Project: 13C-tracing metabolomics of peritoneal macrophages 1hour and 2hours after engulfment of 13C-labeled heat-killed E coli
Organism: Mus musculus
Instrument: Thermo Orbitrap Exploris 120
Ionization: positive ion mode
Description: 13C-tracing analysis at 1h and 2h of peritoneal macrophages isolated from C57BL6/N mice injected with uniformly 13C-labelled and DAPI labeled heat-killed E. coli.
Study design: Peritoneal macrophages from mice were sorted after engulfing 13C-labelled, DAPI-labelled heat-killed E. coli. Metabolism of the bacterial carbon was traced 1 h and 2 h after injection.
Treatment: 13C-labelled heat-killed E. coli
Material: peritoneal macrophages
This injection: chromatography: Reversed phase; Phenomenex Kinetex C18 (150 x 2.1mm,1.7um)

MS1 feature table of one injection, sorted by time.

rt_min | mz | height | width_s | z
2.36 | 527.403 | 2.6e5 | 3 | 2
2.36 | 400.212 | 1.2e5 | 2 | -
2.36 | 175.098 | 8.9e4 | 3 | -
2.36 | 705.437 | 7.1e4 | 2 | -
2.36 | 708.512 | 6.8e4 | 16 | 1
2.36 | 489.340 | 4.3e5 | 2 | 1
2.36 | 405.167 | 2.0e5 | 2 | -
2.36 | 181.145 | 1.7e5 | 3 | -
2.36 | 177.113 | 1.3e5 | 4 | -
2.36 | 210.171 | 7.2e4 | 5 | -
2.36 | 139.098 | 6.9e4 | 14 | -
2.36 | 195.160 | 6.6e4 | 18 | -
2.36 | 566.400 | 5.6e4 | 1 | -
2.36 | 189.113 | 4.7e4 | 4 | -
2.36 | 200.093 | 4.7e4 | 4 | -
2.37 | 153.114 | 5.9e5 | 9 | -
2.37 | 155.129 | 2.7e5 | 7 | -
2.37 | 683.424 | 1.1e5 | 2 | 2
2.37 | 206.167 | 7.9e4 | 2 | -
2.37 | 544.387 | 5.9e4 | 1 | -
2.37 | 663.889 | 5.7e4 | 1 | 2
2.37 | 171.160 | 5.3e4 | 8 | -
2.37 | 160.074 | 5.3e4 | 4 | -
2.37 | 482.288 | 4.9e4 | 2 | -
2.37 | 445.314 | 6.9e5 | 2 | 1
2.37 | 279.159 | 3.9e5 | 2 | 1
2.37 | 149.023 | 1.7e5 | 2 | -
2.37 | 661.411 | 1.4e5 | 2 | 2
2.37 | 423.332 | 7.8e4 | 2 | -
2.37 | 558.319 | 6.5e4 | 2 | -
2.38 | 401.287 | 8.1e5 | 2 | 1
2.38 | 320.256 | 4.6e5 | 6 | 1
2.38 | 379.305 | 1.3e5 | 1 | -
2.38 | 522.374 | 9.0e4 | 2 | -
2.38 | 641.876 | 7.9e4 | 1 | 2
2.38 | 352.306 | 7.7e5 | 2 | 1
2.38 | 357.261 | 5.7e5 | 2 | 1
2.38 | 335.279 | 3.7e5 | 2 | 1
2.38 | 639.398 | 1.9e5 | 2 | 2
2.38 | 500.361 | 1.4e5 | 2 | 2
